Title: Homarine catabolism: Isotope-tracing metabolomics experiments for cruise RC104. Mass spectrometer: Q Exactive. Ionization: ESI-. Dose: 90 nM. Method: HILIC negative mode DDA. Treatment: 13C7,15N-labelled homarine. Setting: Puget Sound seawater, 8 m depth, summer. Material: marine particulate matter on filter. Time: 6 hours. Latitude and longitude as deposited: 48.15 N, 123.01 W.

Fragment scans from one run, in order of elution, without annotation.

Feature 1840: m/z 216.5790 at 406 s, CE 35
pico 205.231 intens. 0.710, pico 145.012 intens. 0.777, pico 144.008 intens. 0.968, pico 112.107 intens. 0.514, pico 108.895 intens. 0.703, pico 94.980 intens. 1.000, pico 68.964 intens. 0.531, pico 66.965 intens. 0.700, pico 65.957 intens. 0.724

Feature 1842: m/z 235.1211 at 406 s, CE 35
pico 235.121 intens. 1.000, pico 220.146 intens. 0.022, pico 220.098 intens. 0.050, pico 218.095 intens. 0.119, pico 217.111 intens. 0.040, pico 217.087 intens. 0.030, pico 216.103 intens. 0.018, pico 207.139 intens. 0.026, pico 190.099 intens. 0.023, pico 177.091 intens. 0.307, pico 94.980 intens. 0.044

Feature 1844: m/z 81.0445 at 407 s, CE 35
pico 81.045 intens. 1.000, pico 65.013 intens. 0.187, pico 64.018 intens. 0.057

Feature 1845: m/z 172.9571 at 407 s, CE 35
pico 172.957 intens. 0.382, pico 154.947 intens. 1.000, pico 132.056 intens. 0.050, pico 91.029 intens. 0.036, pico 90.970 intens. 0.084

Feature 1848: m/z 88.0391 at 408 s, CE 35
pico 88.039 intens. 1.000, pico 86.065 intens. 0.164, pico 61.001 intens. 0.153, pico 51.035 intens. 0.134

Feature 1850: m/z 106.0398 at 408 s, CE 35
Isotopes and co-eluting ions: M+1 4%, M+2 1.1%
pico 106.040 intens. 1.000, pico 65.013 intens. 0.156, pico 64.018 intens. 0.116, pico 59.995 intens. 0.046

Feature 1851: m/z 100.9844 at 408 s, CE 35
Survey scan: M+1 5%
pico 74.993 intens. 0.517, pico 66.083 intens. 0.268, pico 65.892 intens. 0.257, pico 61.987 intens. 0.263, pico 60.992 intens. 0.522, pico 58.029 intens. 0.325, pico 56.995 intens. 1.000, pico 55.073 intens. 0.243

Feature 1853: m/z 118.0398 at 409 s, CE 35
pico 118.040 intens. 1.000, pico 100.925 intens. 0.223, pico 94.992 intens. 0.251, pico 91.029 intens. 0.299, pico 90.003 intens. 0.207, pico 77.013 intens. 0.303, pico 71.017 intens. 0.189, pico 64.018 intens. 0.401

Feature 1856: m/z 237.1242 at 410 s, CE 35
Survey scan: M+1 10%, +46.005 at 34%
pico 237.124 intens. 1.000, pico 193.134 intens. 0.064, pico 157.012 intens. 0.013, pico 150.128 intens. 0.010, pico 94.980 intens. 0.019, pico 61.987 intens. 0.008, pico 52.011 intens. 0.006

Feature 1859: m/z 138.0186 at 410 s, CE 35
pico 138.019 intens. 1.000, pico 108.021 intens. 0.403, pico 103.919 intens. 0.146, pico 96.056 intens. 0.089, pico 94.098 intens. 0.055, pico 53.989 intens. 0.047

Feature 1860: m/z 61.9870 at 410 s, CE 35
pico 61.995 intens. 0.191, pico 61.987 intens. 1.000

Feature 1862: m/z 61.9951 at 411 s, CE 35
pico 61.995 intens. 0.205, pico 61.987 intens. 1.000
